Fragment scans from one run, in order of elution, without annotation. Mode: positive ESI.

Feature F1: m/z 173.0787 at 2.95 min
mass/charge  Relative
173.0759  999
150.0148  257
127.0379  197
100.0451  167
150.9644  164
130.9650  134
149.9371  134
130.9531  117
113.9431  104
111.9820  100

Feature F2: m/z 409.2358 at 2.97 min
mass/charge  Relative
409.2398  999
120.0810  360
86.0984  181
191.1196  146
245.1262  136
129.1063  122
209.1061  109
322.1899  91
340.2005  91
407.2310  91

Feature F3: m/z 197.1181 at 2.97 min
mass/charge  Relative
173.9855  999
197.1149  877
155.9742  563
132.9563  254
179.0001  254
150.9684  232
107.0868  164
133.0986  164
163.0413  164
89.0570  150

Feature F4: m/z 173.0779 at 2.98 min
mass/charge  Relative
173.0786  999
150.9691  128
116.0470  107
161.0096  107
95.0484  104
127.0011  101
148.9677  92
102.9493  86
148.1211  86
155.9737  79

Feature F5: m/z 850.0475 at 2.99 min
mass/charge  Relative
808.0015  999
850.0409  332
809.0070  199
675.9796  132
563.9633  76
319.9262  74
471.9627  67
288.0970  65
198.0807  59
635.9742  59

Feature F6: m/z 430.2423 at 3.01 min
mass/charge  Relative
216.1223  999
430.2384  928
159.0656  294
271.0647  283
123.1134  236
138.0921  187
115.0379  173
86.0989  162
188.0766  140
414.2060  126

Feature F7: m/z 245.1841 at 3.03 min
mass/charge  Relative
245.1841  999
86.0978  665
188.0392  211
180.0502  138
139.0154  131
221.0334  127
198.1396  116
229.1099  102
168.0949  87
223.0574  87

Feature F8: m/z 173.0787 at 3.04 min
mass/charge  Relative
173.0784  999
132.9606  217
151.9424  144
150.0161  123
121.0056  114
114.0882  78
131.9538  69
111.0889  66
167.0132  63
130.0970  60

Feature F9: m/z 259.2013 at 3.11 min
mass/charge  Relative
160.1303  999
259.2046  672
86.0953  374
146.1201  208
161.1384  152
85.0310  126
195.0176  126
87.0423  122
191.1495  119
155.0741  109

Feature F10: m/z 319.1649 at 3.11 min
mass/charge  Relative
319.1675  999
301.1592  280
301.1217  217
246.1334  210
247.1436  189
245.1262  182
205.0931  178
257.1720  178
202.1074  171
241.1181  161

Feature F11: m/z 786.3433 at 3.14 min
mass/charge  Relative
786.3474  999
136.0747  753
205.0972  591
306.1454  563
146.0601  405
582.2537  362
273.1245  232
188.0695  215
237.1288  215
481.2034  215

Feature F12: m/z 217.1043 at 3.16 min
mass/charge  Relative
217.1026  999
151.9371  136
173.9829  110
99.9843  81
193.9960  81
177.1198  79
147.0625  73
182.9794  73
199.1255  71
199.1053  66

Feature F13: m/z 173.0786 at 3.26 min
mass/charge  Relative
173.0788  999
150.0179  181
131.9276  102
149.9359  102
126.1022  86
171.1219  74
150.0965  66
132.9567  62
118.0633  60
155.9734  56

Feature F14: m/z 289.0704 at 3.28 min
mass/charge  Relative
289.0719  999
153.0185  685
149.0233  572
215.0667  330
271.0608  286
243.0676  282
271.1566  246
157.1018  242
287.1423  234
271.2002  218

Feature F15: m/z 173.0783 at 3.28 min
mass/charge  Relative
173.0775  999
154.0999  124
150.0686  115
109.0980  96
150.9383  86
131.9276  83
163.0346  73
149.9393  70
155.9739  70
139.9836  67

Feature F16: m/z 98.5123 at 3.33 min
mass/charge  Relative
96.0093  999
87.0080  557
95.0129  287

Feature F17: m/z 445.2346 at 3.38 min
mass/charge  Relative
445.2354  999
267.1692  645
250.1432  582
137.0586  261
86.0960  166
244.1057  135
202.1036  128
369.1568  125
274.1271  123
247.1139  120

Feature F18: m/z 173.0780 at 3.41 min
mass/charge  Relative
173.0779  999
167.9500  170
150.0112  88
132.9556  65
132.0039  63
117.0705  60
131.0864  60
149.9366  53
127.0389  50
131.9283  50

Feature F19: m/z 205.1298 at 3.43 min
mass/charge  Relative
205.1288  999
196.1380  81
194.0434  77
181.9926  70
203.0449  70
148.0873  64
143.9918  60
183.9755  55
163.0172  53
191.0295  49

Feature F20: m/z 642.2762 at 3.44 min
mass/charge  Relative
136.0746  999
306.1397  547
188.0704  387
420.1779  335
438.1836  275
337.1347  210
624.2590  193
642.2789  174
205.0973  163
639.2672  161

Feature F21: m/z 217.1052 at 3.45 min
mass/charge  Relative
217.1057  999
150.9682  110
173.9451  107
204.0696  86
132.9708  83
205.0459  80
175.9853  78
195.0229  78
107.0819  75
147.9812  75

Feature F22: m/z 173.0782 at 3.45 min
mass/charge  Relative
173.0794  999
150.9683  280
150.0180  222
121.0095  193
131.9300  145
132.0029  132
145.0750  110
161.0876  100
149.9369  93
133.1022  77

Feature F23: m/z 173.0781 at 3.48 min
mass/charge  Relative
173.0779  999
150.9634  165
111.9884  103
167.0125  86
131.9306  84
129.9937  81
116.0686  71
127.1084  69
142.9518  69
109.1004  64

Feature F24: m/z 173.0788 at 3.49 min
mass/charge  Relative
173.0802  999
150.0154  128
111.9818  84
143.0539  84
130.9650  78
105.0592  75
131.9992  75
153.0935  75
122.0191  73
167.0119  73

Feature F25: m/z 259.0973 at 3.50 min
mass/charge  Relative
139.0387  999
259.0992  853
246.0586  232
240.2312  156
107.0552  151
153.0407  151
84.0777  146
177.0393  146
195.0153  136
240.2063  136

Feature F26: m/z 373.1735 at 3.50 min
mass/charge  Relative
373.1759  999
137.0609  342
204.0586  281
205.0664  183
84.0862  169
315.9141  169
175.1473  164
319.6796  164
345.6770  164
371.1504  164

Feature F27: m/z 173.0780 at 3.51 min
mass/charge  Relative
173.0777  999
150.0106  190
118.0707  176
167.0165  126
119.0656  104
151.0513  84
168.9800  84
95.0845  81
111.0908  76
109.9876  67

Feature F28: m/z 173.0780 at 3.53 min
mass/charge  Relative
173.0779  999
150.0144  284
155.9647  106
90.9052  92
83.9308  82
129.0550  79
137.0553  79
149.9431  75
154.0899  68
155.8918  51

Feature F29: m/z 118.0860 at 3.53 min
mass/charge  Relative
118.0863  999
93.0358  155

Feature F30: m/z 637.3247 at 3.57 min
mass/charge  Relative
319.1675  999
166.0847  444
343.1707  312
635.3109  298
637.3190  238
194.0832  190
301.1534  183
277.1005  166
291.1784  139
273.1580  130

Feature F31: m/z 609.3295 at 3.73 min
mass/charge  Relative
609.3315  999
591.3204  500
466.2360  396
467.2382  390
359.1590  378
360.1626  240
607.3217  202
331.1622  167
468.2408  151
592.3190  151

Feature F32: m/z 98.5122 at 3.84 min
mass/charge  Relative
87.0042  999
96.0072  937

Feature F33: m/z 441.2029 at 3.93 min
mass/charge  Relative
177.0553  999
265.1554  398
145.0278  328
439.2425  291
405.2662  250
438.7611  204
178.0540  194
351.1537  194
141.0584  190
416.8048  190

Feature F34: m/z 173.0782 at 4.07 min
mass/charge  Relative
173.0782  999
150.0102  153
149.0037  101
139.9651  95
152.9742  84
126.9782  72
132.0083  49
150.9711  49
86.0600  38

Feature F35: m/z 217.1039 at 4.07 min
mass/charge  Relative
217.1061  999
107.0853  145
129.0535  134
135.0824  116
195.1084  101
176.0181  94
97.0675  90
173.1130  87
189.0927  87
177.0074  80

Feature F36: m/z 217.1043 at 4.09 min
mass/charge  Relative
217.1045  999
183.0335  124
174.9892  117
173.0284  107
169.0366  103
158.0140  93
127.0048  86
145.9418  86
155.9738  86
121.0994  79

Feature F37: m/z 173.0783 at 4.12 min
mass/charge  Relative
173.0788  999
130.0487  123
133.0494  105
150.0143  105
150.9633  101
168.0340  101
139.0176  86
163.0245  77
132.9301  74
125.9588  61

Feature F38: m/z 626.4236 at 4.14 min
mass/charge  Relative
626.4238  999
228.1751  260
298.2123  253
215.1453  181
320.1717  164
488.2545  161
329.2184  158
198.1272  155
329.0681  151
259.0862  148

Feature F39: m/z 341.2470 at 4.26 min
mass/charge  Relative
341.2441  999
173.1324  212
93.0680  148
107.0838  125
331.1593  122
213.1278  113
231.1422  113
193.1198  107
298.1940  102
296.1806  99

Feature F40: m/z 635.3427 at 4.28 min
mass/charge  Relative
387.1884  999
466.2302  278
511.2822  253
465.2208  234
510.2599  234
633.2081  228
358.1542  209
632.2787  180
386.1822  161
589.5175  152

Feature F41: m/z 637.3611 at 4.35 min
mass/charge  Relative
466.2365  999
387.1915  944
635.3508  640
591.3167  631
467.2373  409
299.1455  345
592.3161  313
589.3101  259
177.0521  232
363.0403  232

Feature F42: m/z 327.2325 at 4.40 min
mass/charge  Relative
327.2293  999
139.0164  156
309.2192  149
190.0577  142
199.1469  142
317.2280  128
189.1619  125
316.1286  114
248.1660  111
237.1802  108

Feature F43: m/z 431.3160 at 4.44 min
mass/charge  Relative
431.3187  999
413.3030  693
395.2885  634
414.3102  453
396.3043  309
141.0907  299
252.1933  263
119.0874  243
197.1337  223
271.1957  217

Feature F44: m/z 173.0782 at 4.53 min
mass/charge  Relative
173.0807  999
149.0005  158
155.1101  153
131.9275  124
149.9360  115
150.0154  110
121.0076  105
154.9370  105
88.0125  100
169.9396  91

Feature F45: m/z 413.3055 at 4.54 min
mass/charge  Relative
413.3085  999
395.2891  500
109.0990  314
107.0495  296
271.1990  273
166.0826  199
123.0775  194
366.7831  194
377.2862  180
396.2862  176

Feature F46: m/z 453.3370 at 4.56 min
mass/charge  Relative
159.1220  999
173.1288  912
215.1848  837
109.1020  799
171.1169  799
218.1644  712
343.2246  649
201.1683  625
267.1377  600
147.1158  587

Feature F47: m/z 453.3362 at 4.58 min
mass/charge  Relative
453.3307  999
355.2648  605
451.2170  533
131.0886  480
436.3515  375
145.1029  362
434.2557  342
353.2470  335
433.3348  335
147.1165  316

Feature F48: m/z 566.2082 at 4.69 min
mass/charge  Relative
543.1948  999
445.2263  614
544.2028  208
463.2413  206
409.2097  202
427.2224  181
525.1826  172
446.2308  145
371.2607  142
428.2199  140

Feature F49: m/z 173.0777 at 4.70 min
mass/charge  Relative
173.0788  999
150.0144  253
150.9695  108
93.0572  78
131.9911  78
99.0006  73
155.9720  59
149.9338  54

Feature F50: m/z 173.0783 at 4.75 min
mass/charge  Relative
173.0789  999
154.0899  111
143.9971  108
125.9509  89
149.9443  89
103.9479  78
150.0117  71
150.9696  48

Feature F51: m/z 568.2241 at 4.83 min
mass/charge  Relative
545.2075  999
527.1960  572
411.2206  469
429.2294  218
447.2411  205
546.2152  197
393.2111  185
561.2015  160
465.2546  145
412.2215  127

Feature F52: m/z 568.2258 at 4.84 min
mass/charge  Relative
545.2081  999
527.1995  774
411.2208  542
429.2340  347
447.2405  271
393.2104  205
355.2596  189
546.2110  167
528.1923  136
465.2492  129

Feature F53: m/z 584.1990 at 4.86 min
mass/charge  Relative
409.1800  999
411.2171  721
543.1757  702
427.1921  551
545.2126  492
410.1869  375
407.1677  322
561.2085  322
527.2130  302
201.1680  288

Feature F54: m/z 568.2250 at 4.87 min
mass/charge  Relative
545.2130  999
527.1980  739
447.2432  506
411.2181  369
429.2259  300
412.2297  235
469.2934  220
393.2104  193
355.2621  170
487.3027  147

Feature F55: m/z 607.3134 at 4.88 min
mass/charge  Relative
607.3160  999
166.0847  865
148.0757  656
464.2185  515
291.1721  389
299.1369  278
589.2963  278
465.2345  263
561.2097  255
167.0899  244

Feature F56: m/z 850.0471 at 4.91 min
mass/charge  Relative
807.9994  999
850.0365  257
675.9830  214
809.0043  199
563.9786  64
245.9365  63
359.9437  61
141.1044  60
594.2615  59
693.1886  53

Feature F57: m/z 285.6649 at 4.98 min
mass/charge  Relative
260.1455  999
224.1257  794
233.1299  532
272.1580  527
263.1516  491
251.1426  489
242.1368  362
215.1187  284
274.1501  231
272.1180  169

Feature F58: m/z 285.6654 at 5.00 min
mass/charge  Relative
224.1258  999
260.1465  819
233.1315  779
251.1411  751
215.1197  619
272.1556  558
206.1132  312
242.1297  280
263.1478  256
216.1274  230

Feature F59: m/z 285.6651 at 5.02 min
mass/charge  Relative
224.1262  999
233.1334  918
242.1364  875
260.1504  858
272.1577  508
215.1173  435
274.1517  376
251.1411  371
269.1515  363
283.1609  278

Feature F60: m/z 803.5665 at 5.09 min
mass/charge  Relative
341.2473  999
359.2584  556
342.2480  281
373.2718  189
360.2590  161
412.3072  132
355.2582  108
803.5698  103
323.2384  97
377.2654  96

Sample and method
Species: Mus musculus
Instrument: maXis
Dataset: CalTech murine model autism study
